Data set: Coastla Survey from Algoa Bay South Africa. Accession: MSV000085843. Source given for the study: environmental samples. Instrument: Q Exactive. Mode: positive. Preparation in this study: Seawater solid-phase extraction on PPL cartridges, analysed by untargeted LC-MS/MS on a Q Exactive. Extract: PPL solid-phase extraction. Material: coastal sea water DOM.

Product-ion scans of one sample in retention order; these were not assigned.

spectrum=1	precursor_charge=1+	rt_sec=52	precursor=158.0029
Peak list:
(125.0026,1000)
(106.9923,899)
(97.0080,556)
(78.9976,196)
(84.9603,95)
END

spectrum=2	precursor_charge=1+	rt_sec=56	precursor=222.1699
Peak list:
(146.1176,1000)
(222.1687,958)
(128.1071,258)
(204.1593,244)
(84.0814,78)
(102.0918,70)
(88.0762,67)
(204.1009,42)
END

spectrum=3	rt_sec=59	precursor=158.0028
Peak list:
(125.0027,1000)
(106.9923,878)
(97.0081,561)
(78.9976,210)
(98.0605,65)
(116.0709,44)
END

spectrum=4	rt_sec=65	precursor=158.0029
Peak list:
(125.0026,1000)
(106.9922,914)
(97.0080,607)
(78.9976,229)
(98.0605,41)
END

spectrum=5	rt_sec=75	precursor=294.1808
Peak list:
(84.0813,1000)
(120.0809,410)
(147.0763,291)
(129.1023,265)
(130.0498,180)
(100.1125,105)
(221.1168,98)
(277.1532,97)
(147.1125,90)
(277.1213,87)
(161.0967,57)
(101.1076,54)
(130.0862,52)
(84.0449,41)
(203.1068,41)
END

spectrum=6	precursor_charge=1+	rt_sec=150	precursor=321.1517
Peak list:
(303.1410,1000)
(321.1504,598)
END

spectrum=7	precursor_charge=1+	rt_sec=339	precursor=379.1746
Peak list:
(379.1730,1000)
(361.1643,324)
(315.1591,147)
(343.1537,145)
(297.1486,116)
(109.0652,91)
(269.1539,91)
(107.0859,87)
(362.1647,85)
(147.0807,81)
(171.1168,81)
(87.0446,81)
(333.1700,80)
(95.0859,78)
(121.0652,77)
(227.1426,76)
(149.0962,76)
(255.1382,75)
END

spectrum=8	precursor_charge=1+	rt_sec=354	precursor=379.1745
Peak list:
(379.1729,1000)
(361.1658,279)
(315.1591,172)
(231.1384,162)
(343.1534,158)
(133.1011,149)
(119.0856,131)
(297.1485,131)
(107.0859,125)
(362.1661,121)
(171.1166,110)
(145.1013,110)
(159.1167,108)
(81.0706,104)
(333.1706,102)
(109.0650,97)
(149.0962,92)
(269.1537,90)
END

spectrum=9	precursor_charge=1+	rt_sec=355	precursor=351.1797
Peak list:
(351.1784,1000)
(333.1692,326)
(315.1592,185)
(269.1536,153)
(287.1638,141)
(107.0859,139)
(157.1008,134)
(334.1703,130)
(333.1319,127)
(109.0652,118)
(145.1010,118)
(93.0704,114)
(133.1012,113)
(119.0858,108)
(273.1479,107)
(135.0803,105)
(159.1163,102)
(151.0754,100)
END

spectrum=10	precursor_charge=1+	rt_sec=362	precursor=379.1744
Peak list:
(379.1729,1000)
(361.1648,269)
(315.1592,206)
(343.1539,151)
(133.1015,126)
(297.1489,120)
(107.0858,112)
(231.1384,110)
(157.1009,109)
(93.0704,107)
(137.0966,106)
(135.0802,106)
(362.1624,103)
(241.1229,103)
(123.0804,102)
(269.1541,100)
(109.0652,100)
(145.1014,95)
END

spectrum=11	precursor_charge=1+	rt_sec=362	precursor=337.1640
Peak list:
(337.1624,1000)
(319.1545,438)
(273.1491,292)
(301.1437,264)
(231.1369,189)
(171.1164,165)
(245.1541,164)
(107.0858,155)
(109.0651,150)
(291.1580,147)
(255.1378,146)
(259.1322,146)
(119.0859,144)
(95.0496,140)
(320.1541,138)
(123.0805,136)
(175.1116,134)
(319.1913,134)
END

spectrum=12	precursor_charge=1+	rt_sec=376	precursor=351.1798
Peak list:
(351.1779,1000)
(333.1689,327)
(315.1590,255)
(287.1641,234)
(305.1744,192)
(109.0651,183)
(119.0858,182)
(153.0910,176)
(135.0806,159)
(163.1120,159)
(171.1165,156)
(121.1013,155)
(107.0859,154)
(145.1013,151)
(187.1117,146)
(269.1536,143)
(334.1685,138)
(105.0703,134)
END

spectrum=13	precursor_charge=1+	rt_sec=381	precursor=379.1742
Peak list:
(379.1725,1000)
(361.1638,234)
(343.1546,190)
(315.1590,129)
(297.1490,118)
(109.0650,113)
(362.1635,109)
(107.0858,109)
(95.0860,108)
(187.0966,108)
(119.0856,104)
(333.1680,102)
(81.0704,99)
(121.1015,97)
(95.0497,93)
(135.0805,92)
(276.1937,89)
(157.1014,84)
END

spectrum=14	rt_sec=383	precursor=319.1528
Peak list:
(319.1519,1000)
(301.1436,120)
(273.1485,102)
(301.1805,93)
(255.1384,72)
(275.1616,69)
(171.1171,68)
(157.1011,68)
(213.1270,66)
(151.0751,65)
(259.0945,58)
(119.0859,57)
(283.1695,55)
(259.1319,54)
(161.0959,51)
(121.1015,51)
(245.1528,51)
(189.1272,50)
END

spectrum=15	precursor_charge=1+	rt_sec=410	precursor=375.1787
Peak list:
(375.1779,1000)
(357.1678,106)
(107.0858,86)
(357.2057,67)
(339.1593,64)
(81.0706,60)
(329.1761,59)
(109.1014,54)
(109.0649,52)
(311.1658,51)
(119.0859,51)
(135.0807,50)
(105.0701,46)
(171.1168,45)
(93.0705,45)
(121.0650,45)
(133.1014,44)
(145.1010,44)
END

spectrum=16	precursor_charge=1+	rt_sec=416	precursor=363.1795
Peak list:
(363.1782,1000)
(345.1693,323)
(299.1642,209)
(157.0494,181)
(327.1592,166)
(99.0081,151)
(317.1747,135)
(285.1492,101)
(133.1010,100)
(107.0859,99)
(303.1588,98)
(119.0857,98)
(271.1695,94)
(257.1541,94)
(121.0649,89)
(161.0958,88)
(281.1538,86)
(93.0704,82)
END

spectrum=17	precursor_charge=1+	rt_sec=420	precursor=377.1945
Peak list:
(377.1936,1000)
(359.1843,75)
(119.0854,75)
(107.0857,71)
(136.0619,61)
(125.0963,58)
(147.0805,56)
(93.0705,55)
(145.1011,54)
(121.1014,52)
(123.0809,52)
(95.0860,52)
(81.0704,52)
(359.1460,51)
(313.1792,51)
(157.1013,50)
(135.0805,50)
(109.1015,49)
END

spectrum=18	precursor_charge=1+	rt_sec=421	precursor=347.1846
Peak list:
(347.1833,1000)
(329.1744,174)
(311.1641,88)
(301.1796,79)
(283.1691,78)
(107.0859,68)
(157.1009,67)
(171.1166,67)
(105.0701,65)
(133.1013,64)
(119.0857,63)
(109.0650,63)
(131.0851,58)
(91.0547,55)
(123.0810,54)
(287.1641,54)
(81.0705,53)
(269.1532,51)
END

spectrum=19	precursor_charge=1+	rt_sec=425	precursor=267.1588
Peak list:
(249.1483,1000)
(267.1579,885)
(151.0754,865)
(193.0859,538)
(207.1380,446)
(189.1272,444)
(231.1380,374)
(119.0858,253)
(107.0859,236)
(221.1538,226)
(211.0961,225)
(109.1015,208)
(123.1168,207)
(147.1167,206)
(203.1431,205)
(123.0807,198)
(149.0959,197)
(81.0704,194)
END

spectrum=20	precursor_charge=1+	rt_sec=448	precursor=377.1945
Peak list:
(377.1933,1000)
(359.1847,105)
(95.0859,84)
(313.1797,79)
(145.1013,78)
(133.1013,78)
(161.0961,75)
(93.0703,75)
(107.0859,73)
(119.0858,70)
(109.1015,70)
(341.1741,66)
(95.0496,65)
(83.0497,63)
(135.0804,62)
(164.1070,61)
(159.1171,60)
(81.0703,60)
END

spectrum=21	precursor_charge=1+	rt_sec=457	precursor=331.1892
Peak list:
(331.1886,1000)
(313.1794,111)
(135.0804,62)
(107.0858,60)
(81.0705,59)
(177.0892,58)
(123.0803,56)
(133.1011,53)
(145.1014,53)
(183.1170,52)
(119.0857,51)
(121.0649,50)
(295.1678,49)
(95.0861,49)
(285.1844,48)
(105.0701,47)
(271.1695,47)
(253.1585,42)
END

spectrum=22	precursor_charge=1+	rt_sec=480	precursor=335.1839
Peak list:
(335.1828,1000)
(317.1747,120)
(123.0807,98)
(317.2117,90)
(95.0860,71)
(299.1997,68)
(81.0705,66)
(119.0859,64)
(107.0859,61)
(133.1013,60)
(131.0858,59)
(159.1168,58)
(109.1015,57)
(137.0965,57)
(105.0704,53)
(89.0603,53)
(257.1539,52)
(271.1695,52)
END

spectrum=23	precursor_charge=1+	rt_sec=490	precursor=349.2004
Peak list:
(349.1993,1000)
(151.0752,513)
(331.1905,489)
(313.1795,253)
(107.0858,239)
(285.1849,228)
(257.1902,221)
(235.0936,213)
(109.1014,197)
(123.0805,183)
(157.1014,175)
(109.0653,170)
(119.0857,166)
(81.0705,165)
(303.1956,163)
(215.1077,160)
(145.1010,160)
(149.0964,158)
END

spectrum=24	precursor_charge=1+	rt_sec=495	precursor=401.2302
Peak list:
(401.2300,1000)
(383.2211,46)
(149.0232,45)
(234.1124,39)
(105.0703,38)
(93.0702,35)
(107.0859,32)
(81.0705,30)
(145.1014,29)
(121.0649,28)
(123.0807,27)
(161.0965,26)
(173.0962,26)
(357.2040,25)
(109.0653,24)
(95.0860,23)
(177.0911,23)
(369.1695,23)
END

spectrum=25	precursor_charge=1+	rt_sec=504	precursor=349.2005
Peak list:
(349.1989,1000)
(331.1906,368)
(113.0599,246)
(107.0860,227)
(151.0754,201)
(109.1012,187)
(313.1812,187)
(285.1840,182)
(133.1009,179)
(95.0497,174)
(119.0856,172)
(81.0705,171)
(145.1011,164)
(109.0652,159)
(149.0959,147)
(159.1169,146)
(105.0702,142)
(271.1698,139)
END

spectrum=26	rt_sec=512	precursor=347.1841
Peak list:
(347.1832,1000)
(329.1745,292)
(107.0859,203)
(242.2394,187)
(81.0704,167)
(119.0856,163)
(121.1017,161)
(93.0705,159)
(287.1643,149)
(95.0860,145)
(157.1012,145)
(133.1014,144)
(243.2412,140)
(171.1172,139)
(135.0806,133)
(131.0855,129)
(91.0546,127)
(283.1688,127)
END

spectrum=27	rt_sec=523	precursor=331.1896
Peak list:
(331.1886,1000)
(313.1798,126)
(189.0153,91)
(183.1360,89)
(278.1837,86)
(93.0704,80)
(107.0860,78)
(119.0859,73)
(109.0652,72)
(285.1831,70)
(268.1985,70)
(250.1884,68)
(81.0704,67)
(296.1949,63)
(95.0861,60)
(271.1334,57)
(133.1014,56)
(121.1016,56)
END

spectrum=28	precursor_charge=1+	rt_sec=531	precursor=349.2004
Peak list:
(349.1989,1000)
(331.1907,287)
(91.0547,285)
(107.0856,168)
(285.1845,167)
(109.0650,146)
(303.1956,142)
(105.0704,141)
(119.0857,141)
(159.1170,141)
(145.1011,139)
(313.1800,134)
(95.0859,132)
(133.1014,130)
(135.0805,129)
(271.1693,127)
(147.1172,125)
(95.0494,122)
END

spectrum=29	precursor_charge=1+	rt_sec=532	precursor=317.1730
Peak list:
(317.1729,1000)
(299.1643,108)
(95.0860,72)
(93.0702,72)
(119.0857,67)
(81.0705,65)
(299.2006,61)
(133.1015,57)
(107.0858,56)
(159.1167,54)
(271.1696,52)
(121.1012,51)
(157.1013,50)
(109.1017,49)
(171.1169,48)
(257.1541,47)
(173.1325,46)
(145.1015,46)
END

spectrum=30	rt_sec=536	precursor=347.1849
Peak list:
(347.1833,1000)
(329.1748,284)
(93.0706,228)
(301.1790,197)
(107.0858,191)
(95.0861,189)
(287.1651,179)
(81.0704,168)
(311.1619,164)
(171.1171,147)
(109.0648,145)
(149.0961,139)
(283.1688,137)
(95.0496,135)
(133.1011,135)
(157.1011,134)
(183.1167,130)
(121.1014,130)
END

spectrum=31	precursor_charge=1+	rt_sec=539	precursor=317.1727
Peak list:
(317.1730,1000)
(299.1636,131)
(271.1691,108)
(299.2009,95)
(119.0857,75)
(93.0704,75)
(215.1428,75)
(271.2055,75)
(159.1170,72)
(95.0859,71)
(171.1169,69)
(81.0704,69)
(107.0859,68)
(205.0533,68)
(121.1014,68)
(131.0855,66)
(145.1010,64)
(97.0653,60)
END

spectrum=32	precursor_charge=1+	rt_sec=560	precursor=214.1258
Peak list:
(102.0011,1000)
(214.1257,454)
END

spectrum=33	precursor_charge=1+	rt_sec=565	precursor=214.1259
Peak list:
(102.0011,1000)
(214.1258,469)
END

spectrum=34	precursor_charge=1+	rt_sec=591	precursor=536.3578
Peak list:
(104.1073,1000)
(536.3541,640)
(132.1019,221)
(178.1072,55)
(86.0969,45)
END

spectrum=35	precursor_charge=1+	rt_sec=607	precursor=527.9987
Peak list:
(105.0372,1000)
(191.0371,271)
(145.0317,178)
(387.2892,71)
(75.0269,43)
END

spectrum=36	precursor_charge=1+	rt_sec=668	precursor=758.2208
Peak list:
(299.0615,1000)
(91.0579,370)
(359.0284,346)
(167.0553,317)
(239.0948,254)
(149.0448,221)
(225.0428,194)
(281.0508,157)
(355.0696,146)
(344.9763,126)
(429.0890,120)
(221.0844,115)
(415.0359,107)
(285.0087,102)
(283.0301,58)
(114.0733,49)
(503.1068,42)
END

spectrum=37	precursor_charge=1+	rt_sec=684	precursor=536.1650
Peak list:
(299.0616,1000)
(167.0554,267)
(149.0448,199)
(344.9764,167)
(281.0510,138)
(415.0367,120)
(91.0579,118)
(359.0282,80)
(283.0302,75)
(239.0948,74)
(225.0429,53)
(223.0635,44)
END

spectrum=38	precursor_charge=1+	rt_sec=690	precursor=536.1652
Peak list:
(299.0614,1000)
(167.0553,249)
(149.0447,191)
(281.0506,157)
(344.9763,143)
(91.0579,125)
(415.0365,122)
(239.0947,92)
(359.0286,89)
(283.0302,75)
(225.0425,50)
(223.0636,42)
END

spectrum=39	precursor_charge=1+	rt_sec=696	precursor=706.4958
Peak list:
(495.2661,1000)
(439.2033,571)
(551.3285,487)
(607.3909,463)
(383.1406,355)
(663.4532,253)
(327.0779,168)
(100.1126,58)
(236.1507,53)
(446.3504,45)
(144.1022,41)
(95.0862,40)
END

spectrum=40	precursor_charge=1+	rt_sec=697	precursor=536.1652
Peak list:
(299.0616,1000)
(167.0553,282)
(149.0448,187)
(344.9764,174)
(415.0371,133)
(281.0508,126)
(91.0579,90)
(359.0289,87)
(283.0302,76)
(239.0947,74)
(225.0429,52)
(221.0844,49)
(223.0637,46)
(311.2944,40)
END

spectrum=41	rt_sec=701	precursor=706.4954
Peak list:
(495.2657,1000)
(439.2030,551)
(551.3284,514)
(607.3906,501)
(383.1401,328)
(91.0579,323)
(663.4528,281)
(357.0681,239)
(361.0257,183)
(301.0590,165)
(327.0781,151)
(287.0065,138)
(359.0677,127)
(358.0680,120)
(355.0691,95)
(223.0636,94)
(225.0624,90)
(300.0613,89)
END

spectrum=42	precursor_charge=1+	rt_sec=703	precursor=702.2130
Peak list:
(355.0695,1000)
(299.0613,709)
(91.0578,706)
(359.0279,676)
(285.0093,663)
(223.0634,449)
(225.0426,366)
(429.0883,296)
(371.1007,259)
(167.0553,230)
(268.9780,186)
(149.0447,175)
(281.0507,103)
(373.0801,98)
(114.0735,92)
(227.0219,89)
(303.0198,81)
(341.0173,80)
END

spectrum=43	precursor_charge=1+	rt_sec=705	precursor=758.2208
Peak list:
(299.0615,1000)
(359.0282,366)
(91.0579,321)
(167.0554,297)
(239.0948,240)
(149.0448,224)
(225.0428,201)
(281.0507,160)
(344.9762,144)
(355.0697,132)
(429.0885,115)
(415.0367,115)
(221.0842,110)
(285.0093,94)
(283.0302,54)
(114.0736,53)
(503.1075,49)
(341.0174,47)
END

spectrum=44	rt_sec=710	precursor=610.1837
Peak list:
(311.2941,1000)
(355.0695,617)
(285.0093,325)
(91.0579,320)
(299.0616,260)
(239.0947,252)
(221.0838,114)
(167.0553,114)
(373.0801,85)
(418.9927,84)
(149.0448,77)
(268.9774,72)
(303.0205,65)
(89.0601,49)
(344.9754,44)
(133.0863,42)
(415.0352,41)
END

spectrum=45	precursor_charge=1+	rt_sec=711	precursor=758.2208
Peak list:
(299.0616,1000)
(359.0283,344)
(91.0579,343)
(167.0554,289)
(149.0449,238)
(239.0949,237)
(225.0429,203)
(281.0508,158)
(344.9762,141)
(355.0696,136)
(221.0842,127)
(415.0366,121)
(429.0886,109)
(285.0096,92)
(283.0302,64)
(503.1074,50)
(227.0220,48)
(114.0737,46)
END

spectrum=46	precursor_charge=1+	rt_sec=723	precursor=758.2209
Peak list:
(299.0616,1000)
(359.0283,346)
(91.0579,337)
(167.0554,297)
(239.0948,229)
(149.0448,226)
(225.0428,220)
(344.9763,157)
(355.0699,143)
(281.0508,140)
(415.0364,116)
(221.0843,109)
(429.0888,102)
(285.0092,76)
(283.0298,57)
(114.0737,51)
(341.0177,47)
(503.1093,45)
END

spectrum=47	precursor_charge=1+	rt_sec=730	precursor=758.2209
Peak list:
(299.0615,1000)
(359.0281,391)
(91.0579,303)
(167.0553,298)
(239.0947,242)
(149.0448,213)
(225.0428,197)
(281.0506,159)
(344.9762,143)
(415.0365,140)
(355.0699,132)
(221.0842,118)
(429.0885,106)
(285.0094,97)
(283.0305,55)
(503.1074,52)
(114.0737,47)
(227.0219,45)
END

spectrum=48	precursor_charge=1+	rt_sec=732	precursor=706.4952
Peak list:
(495.2657,1000)
(439.2032,550)
(607.3911,498)
(551.3279,478)
(383.1399,305)
(663.4530,295)
(327.0775,151)
END

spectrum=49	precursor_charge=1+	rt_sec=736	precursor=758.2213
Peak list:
(299.0616,1000)
(359.0283,366)
(91.0579,317)
(167.0554,296)
(239.0948,233)
(149.0448,219)
(225.0428,205)
(344.9765,161)
(281.0508,153)
(355.0699,132)
(415.0368,108)
(221.0843,107)
(429.0890,95)
(285.0098,89)
(283.0305,56)
(227.0221,52)
(114.0736,49)
(342.9968,46)
END

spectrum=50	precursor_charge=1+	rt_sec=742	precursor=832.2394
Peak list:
(355.0696,1000)
(299.0613,803)
(91.0579,570)
(239.0948,492)
(285.0094,411)
(167.0554,382)
(359.0285,267)
(225.0428,265)
(221.0842,230)
(149.0448,163)
(281.0498,129)
(373.0813,124)
(268.9782,107)
(415.0372,107)
(344.9770,99)
(418.9969,88)
(429.0892,81)
(114.0739,75)
END

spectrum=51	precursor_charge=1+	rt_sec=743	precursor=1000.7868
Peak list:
(495.2657,1000)
(551.3282,568)
(439.2032,540)
(607.3907,532)
(663.4531,316)
(383.1407,295)
(327.0768,118)
END

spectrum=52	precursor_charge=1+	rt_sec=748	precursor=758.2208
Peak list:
(299.0615,1000)
(359.0282,379)
(167.0554,316)
(91.0579,306)
(239.0947,237)
(149.0448,218)
(225.0428,206)
(344.9758,162)
(281.0507,157)
(355.0699,129)
(415.0367,129)
(429.0882,110)
(221.0842,108)
(285.0098,93)
(283.0304,50)
(503.1066,44)
(114.0737,44)
(227.0217,41)
END

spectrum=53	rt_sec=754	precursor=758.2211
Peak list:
(299.0615,1000)
(359.0282,346)
(167.0553,289)
(91.0579,269)
(239.0947,231)
(149.0448,208)
(225.0428,178)
(344.9757,137)
(415.0369,132)
(355.0698,131)
(281.0505,115)
(221.0838,113)
(429.0884,93)
(285.0094,83)
(283.0302,62)
(503.1072,53)
(227.0227,44)
(114.0735,41)
END

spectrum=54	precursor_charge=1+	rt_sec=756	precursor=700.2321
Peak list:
(355.0697,1000)
(299.0615,811)
(91.0578,694)
(285.0093,526)
(225.0428,466)
(359.0283,461)
(239.0947,342)
(167.0553,260)
(371.0992,235)
(223.0633,223)
(429.0887,192)
(149.0447,187)
(268.9781,144)
(373.0801,133)
(221.0841,125)
(162.0759,123)
(281.0510,112)
(227.0221,112)
END

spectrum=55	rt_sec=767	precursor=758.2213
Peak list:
(299.0616,1000)
(359.0282,344)
(167.0554,332)
(91.0580,295)
(239.0946,254)
(149.0449,226)
(225.0428,220)
(344.9761,157)
(281.0507,131)
(415.0358,113)
(355.0699,106)
(221.0839,99)
(429.0891,90)
(285.0086,85)
(341.0176,56)
(114.0739,48)
(283.0313,47)
(503.1100,44)
END

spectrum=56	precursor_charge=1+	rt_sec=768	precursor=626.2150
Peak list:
(355.0694,1000)
(299.0612,684)
(285.0092,626)
(91.0577,604)
(223.0633,482)
(225.0426,376)
(359.0278,371)
(371.1006,267)
(268.9779,174)
(429.0881,137)
(373.0799,118)
(281.0504,108)
(167.0552,108)
(303.0197,94)
(114.0735,93)
(227.0218,93)
(149.0447,81)
(297.0821,68)
END

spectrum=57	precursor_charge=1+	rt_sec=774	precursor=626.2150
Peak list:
(355.0694,1000)
(299.0612,635)
(285.0092,593)
(91.0578,464)
(223.0633,430)
(359.0278,332)
(225.0426,330)
(371.1006,250)
(268.9779,155)
(429.0881,132)
(281.0505,100)
(167.0552,94)
(227.0218,85)
(149.0447,80)
(373.0800,65)
(297.0821,62)
(283.0299,60)
(114.0734,48)
END

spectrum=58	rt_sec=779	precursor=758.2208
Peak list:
(299.0615,1000)
(359.0281,365)
(167.0554,333)
(91.0580,311)
(239.0948,266)
(149.0448,241)
(225.0428,210)
(344.9769,163)
(281.0513,143)
(415.0370,125)
(429.0880,117)
(221.0843,116)
(355.0699,114)
(285.0092,84)
(283.0300,62)
(227.0226,54)
(503.1078,51)
(114.0735,47)
END

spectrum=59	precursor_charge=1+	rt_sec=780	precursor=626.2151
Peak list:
(355.0696,1000)
(299.0614,628)
(285.0093,558)
(91.0578,520)
(223.0634,441)
(359.0280,345)
(225.0427,325)
(371.1007,258)
(268.9781,158)
(429.0884,134)
(281.0505,104)
(373.0801,102)
(167.0553,98)
(227.0220,77)
(149.0447,76)
(303.0199,72)
(114.0735,67)
(297.0821,64)
END
